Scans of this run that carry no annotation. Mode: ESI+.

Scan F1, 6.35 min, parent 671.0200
# dominant (above 50% of base peak)
653.3084,652.2579,611.0845,556.9116
# major (20-50%)
659.5820,654.1725,629.9509
# minor (5-20%)
665.5445,664.6849,662.1266,661.3379,655.2117,648.2656,641.1696,639.6492,635.2525,632.0651,629.2465,628.2728,627.3180,616.2073,609.3065,590.1638,578.2056,573.2789,541.2642,539.2485,535.3671,516.8559,513.1191,489.9062,473.3163,464.1065,461.1176,402.3879,389.2534

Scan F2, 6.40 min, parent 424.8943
# dominant (above 50% of base peak)
158.8991
# major (20-50%)
407.1286
# minor (5-20%)
415.6648,408.1920,406.1707,330.8954,311.0652
# trace (below 5%)
416.2842,383.9557

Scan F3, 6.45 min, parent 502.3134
# dominant (above 50% of base peak)
493.9240,485.2159
# major (20-50%)
484.2910
# minor (5-20%)
492.9981,485.8203,461.9323,460.8557,361.2130
# trace (below 5%)
491.1493,479.8265,415.1946,408.0165

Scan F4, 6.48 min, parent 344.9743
# dominant (above 50% of base peak)
327.0994
# minor (5-20%)
329.0293,328.0768,326.1471,315.0593,309.1670,299.1387,285.2173,250.9033
# trace (below 5%)
335.9331,317.1465,303.9636,301.1733,273.1456

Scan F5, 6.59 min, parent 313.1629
# dominant (above 50% of base peak)
195.1047
# major (20-50%)
295.0498
# minor (5-20%)
255.1352
# trace (below 5%)
296.0908,271.1330,237.1492

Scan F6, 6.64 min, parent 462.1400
# dominant (above 50% of base peak)
445.0540
# major (20-50%)
453.4395,444.0699,427.1224
# minor (5-20%)
432.2365,420.7787,402.0996,367.8703,348.1133
# trace (below 5%)
445.9501,438.8908,418.3123,417.3261,416.2260,405.8432,402.9378,390.0340,369.0454,328.1508

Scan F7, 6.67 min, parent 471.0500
# dominant (above 50% of base peak)
356.9996
# minor (5-20%)
461.9835,453.9610,453.0472,441.1621,336.9185
# trace (below 5%)
454.7960,377.8698

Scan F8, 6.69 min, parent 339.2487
# dominant (above 50% of base peak)
321.1528,269.1073,211.0875
# major (20-50%)
322.2268
# minor (5-20%)
311.1013,304.2465,303.2177,293.0690,279.1227,251.1395,233.1531,225.1318,209.0659,165.1550
# trace (below 5%)
295.0849,294.1146,283.2294,270.2257,268.1080,266.9872,265.1490,245.1147,147.1177

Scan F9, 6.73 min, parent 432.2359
# dominant (above 50% of base peak)
415.1791
# major (20-50%)
414.1741,320.8184
# minor (5-20%)
423.3753,402.1927,397.1108,344.0154,339.0386,322.8560,318.8803
# trace (below 5%)
343.0844,321.9035,317.9289,210.8919,146.0529

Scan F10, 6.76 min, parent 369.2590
# dominant (above 50% of base peak)
299.1134,255.1282
# major (20-50%)
351.1336,209.0237,195.0335,165.0441
# minor (5-20%)
352.0799,327.0901,277.1529,247.2174,241.1211
# trace (below 5%)
360.0292,337.1679,323.2264,309.1609,281.0870,274.9535

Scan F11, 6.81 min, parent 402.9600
# dominant (above 50% of base peak)
385.9648,385.1532
# major (20-50%)
387.9070,283.2400
# minor (5-20%)
394.3465,386.9035,384.2522,372.2211,371.2300,368.6689,367.2722,361.9895,361.1504,359.1389,357.1976,341.0320,331.2947,329.0977,326.0952,308.9083,298.2426,297.2385,288.9518,287.0029,284.1430,233.1417,202.1278
# trace (below 5%)
375.0999,366.3525,340.2282,330.4085,291.0166,265.1438,237.2047,228.2277,221.1616

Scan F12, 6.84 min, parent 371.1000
# dominant (above 50% of base peak)
354.9908
# major (20-50%)
353.0640
# minor (5-20%)
362.3183,354.2127,268.2482,259.1125
# trace (below 5%)
301.0459,300.1354,299.1224,256.1537,241.1508,128.9592

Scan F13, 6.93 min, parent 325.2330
# dominant (above 50% of base peak)
255.0769
# major (20-50%)
211.0732
# minor (5-20%)
307.1107,279.1842,209.0473,165.0363
# trace (below 5%)
308.1435,233.1029

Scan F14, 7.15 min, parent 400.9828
# dominant (above 50% of base peak)
383.1766,329.1330,201.0388
# major (20-50%)
392.7022,371.1473,311.1410
# minor (5-20%)
392.0102,385.9221,384.1797,382.2805,365.2267,357.1833,355.1827,354.3499,341.2169,327.0533,300.1532,287.1536,255.2245,227.1458,213.1575
# trace (below 5%)
373.2151,359.1903,345.1592,328.2456,301.2215,298.9556,285.2180,283.2516,271.2554,269.0266,253.1370,199.1606,195.1400,183.1150,129.0132

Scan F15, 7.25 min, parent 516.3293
# dominant (above 50% of base peak)
499.1676
# major (20-50%)
508.0497,498.1743,475.8104,474.8289
# minor (5-20%)
507.0676,499.9579,492.8350,486.3158,481.1492,473.9480,472.2474,471.2545,460.3482,455.9077
# trace (below 5%)
504.5140,493.9225,488.2581,480.2504,463.0508,457.2142,453.2895,442.2260,434.1154,429.2329,415.1495,403.0983,402.0563,400.3407,380.0349

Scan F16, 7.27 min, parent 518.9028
# dominant (above 50% of base peak)
501.3200,477.8422
# major (20-50%)
509.6818,502.2308,500.2580
# minor (5-20%)
510.4015,506.9913,495.8280,489.2572,484.1863,483.2505,459.1991,445.2197
# trace (below 5%)
507.8856,503.2163,475.2968,474.3457,473.3383,446.2773,430.4396,405.1543,281.0985

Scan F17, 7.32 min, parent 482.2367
# dominant (above 50% of base peak)
465.1350,464.0708
# minor (5-20%)
473.7707,473.1645,447.1877,445.9673,440.6957,309.0936
# trace (below 5%)
465.8063,460.0041,438.2028,429.2684,426.1215,368.0721,331.0955,313.1332

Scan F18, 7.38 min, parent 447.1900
# dominant (above 50% of base peak)
431.0217,429.1241
# major (20-50%)
430.1223,119.0043
# minor (5-20%)
439.3838,438.6875,437.8631,417.1446,411.1750,403.1450,401.1638,333.0465,327.0778,297.1230,281.1198,174.9301,120.0402
# trace (below 5%)
431.7788,427.2368,412.1955,387.1641,375.0959,373.1245,343.0455,309.1006,307.1488,283.1449,279.0945,133.0539,121.0178

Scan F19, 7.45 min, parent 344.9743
# dominant (above 50% of base peak)
327.1043
# major (20-50%)
328.0771,326.1367
# minor (5-20%)
328.9292,313.2344,309.1776,299.2080,289.1571,285.1714
# trace (below 5%)
317.1293,315.0973,288.2688,257.0682,241.1389

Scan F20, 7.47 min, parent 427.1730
# dominant (above 50% of base peak)
409.1485,263.0494
# major (20-50%)
333.0476,281.0692,132.9975,130.9732
# minor (5-20%)
417.9492,410.1180,399.2313,397.0925,391.2347,383.1570,381.0604,356.2281,338.2050,337.1628,321.1196,313.0575,312.1488,293.0828,279.0781,277.0392,259.1043,237.0922,148.9846,146.9647,128.9770,119.0193
# trace (below 5%)
392.2436,385.9776,371.1195,357.1756,341.1337,324.3736,235.1451,135.0600

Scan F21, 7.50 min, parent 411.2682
# dominant (above 50% of base peak)
393.1753,365.1996
# major (20-50%)
394.1220
# minor (5-20%)
402.0548,383.2045,379.1855,376.1855,375.2403,370.0298,369.1460,367.1465,366.2731,355.1325,351.2300,341.1207,329.0518,297.1039,267.0848,265.1102,261.1115,243.0391,185.0838,133.0533
# trace (below 5%)
395.0114,381.2917,349.1774,337.2309,335.1775,317.1399,309.0833,295.1778,277.0206,274.9698,271.1896,211.1081,201.1315

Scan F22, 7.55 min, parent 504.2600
# dominant (above 50% of base peak)
487.2083,486.1879,445.1497
# major (20-50%)
495.7526,495.0893,469.2276
# minor (5-20%)
496.4211,487.9697,481.0028,474.1021,463.0287,460.2690,458.1682,451.1366,444.1480,431.1956,427.1854,417.0855,414.8986,363.3279,354.0280,282.0512,132.9945
# trace (below 5%)
490.1367,468.3524,461.1749,448.1283,443.0137,416.1474,411.1302,410.1953,391.1414,390.1599,373.2173,281.1152,119.1398

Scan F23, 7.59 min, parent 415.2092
# dominant (above 50% of base peak)
119.0592
# major (20-50%)
295.0801
# minor (5-20%)
397.2039,277.0604,133.0085,126.9914
# trace (below 5%)
406.1686,398.1173,279.0839

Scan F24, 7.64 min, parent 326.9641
# dominant (above 50% of base peak)
309.1229,251.0394
# minor (5-20%)
310.1117,308.2184,283.1343,281.2221,271.2139,269.1104,267.1070,256.1125,233.0626,133.0206
# trace (below 5%)
318.3361,299.1880,297.1024,291.1173,285.1196,280.2150,255.1681,253.2290,221.1257,211.0764,205.1562,177.0704,175.0180

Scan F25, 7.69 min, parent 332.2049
# dominant (above 50% of base peak)
315.1114,314.0773
# minor (5-20%)
305.2431,304.1216,297.1436,296.1971,291.0703,288.2278,287.0651,286.0606,284.3126,276.1553,273.0493,272.1553,271.1664,260.2087,259.0800,244.1581,227.0845,226.0420,211.2017,207.1339,122.0208,108.0761
# trace (below 5%)
316.0164,300.2298,292.0211,289.1419,268.2906,258.1076,255.1740,246.1747,239.0668,173.0599,150.0571,109.1317

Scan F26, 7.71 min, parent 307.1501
# dominant (above 50% of base peak)
289.1282,251.0645
# major (20-50%)
263.1714
# minor (5-20%)
298.2396,290.0908,279.1798,271.1837,266.1054,265.1245,261.1327,247.1447,245.2013,237.0876,233.1382,231.2500,225.2405,219.1037,197.0874,128.9516
# trace (below 5%)
288.2590,221.0187,201.1004,185.1897,180.8731,153.0688

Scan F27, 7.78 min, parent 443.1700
# dominant (above 50% of base peak)
425.1177,119.0477
# major (20-50%)
426.1179,413.2178,309.0270,293.0378,158.9084
# minor (5-20%)
435.3695,407.2036,402.0132,399.1301,397.2600,383.1635,297.2310,279.0902,132.9724
# trace (below 5%)
426.9680,415.2236,401.2568,355.2897,323.0320,295.1746,291.1315,281.0898

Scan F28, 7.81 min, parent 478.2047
# dominant (above 50% of base peak)
461.1417,460.1156
# major (20-50%)
469.3810,443.2082,436.8457
# minor (5-20%)
470.3336,466.4048,461.8556,454.8564,448.2036,447.3008,434.2126,433.2823,431.9695,418.2112,383.8598,364.0553,343.9930,342.3868,337.2924,293.0744,279.1346
# trace (below 5%)
455.7954,442.1313,437.8576,422.2390,419.4429,404.2051,385.0360,369.8863,319.0436,309.1227,302.1868,251.0854

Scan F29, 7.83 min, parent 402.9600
# dominant (above 50% of base peak)
385.2030
# major (20-50%)
387.9115,386.2269,384.3284
# minor (5-20%)
394.7622,393.9946,387.0231,375.2173,373.1888,371.1855,366.9722,361.1774,359.2510,357.1306,347.1744,343.2397,333.2054,331.1113,321.0797,309.0237,289.0967,284.3082,283.2466,270.3098
# trace (below 5%)
372.2336,368.1072,358.1325,345.3100,341.1932,330.2284,329.2040,325.1756,315.1423,303.2889,287.1190,203.1471

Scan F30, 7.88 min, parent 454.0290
# dominant (above 50% of base peak)
437.1691,425.1794,395.1544
# major (20-50%)
438.0208,436.2722,374.9736,341.1017
# minor (5-20%)
446.8026,446.0211,439.0209,420.0211,419.2028,412.2190,411.1447,409.2617,361.0535,360.1233,353.1198
# trace (below 5%)
427.0887,423.4026,414.0611,410.1691,398.2188,385.1910,381.2149,367.1898,366.1131,355.1755,349.1540

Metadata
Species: Homo sapiens
Mass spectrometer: LTQ Orbitrap Velos
Study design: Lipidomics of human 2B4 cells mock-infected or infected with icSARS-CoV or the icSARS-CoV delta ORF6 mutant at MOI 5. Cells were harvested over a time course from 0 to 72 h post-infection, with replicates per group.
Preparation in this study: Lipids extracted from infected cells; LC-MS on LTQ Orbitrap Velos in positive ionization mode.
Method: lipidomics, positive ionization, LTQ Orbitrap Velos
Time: 72 h post-infection
Treatment: icSARS-CoV infection
Strain: 2B4
Material: cells
Dose: MOI 5
Title: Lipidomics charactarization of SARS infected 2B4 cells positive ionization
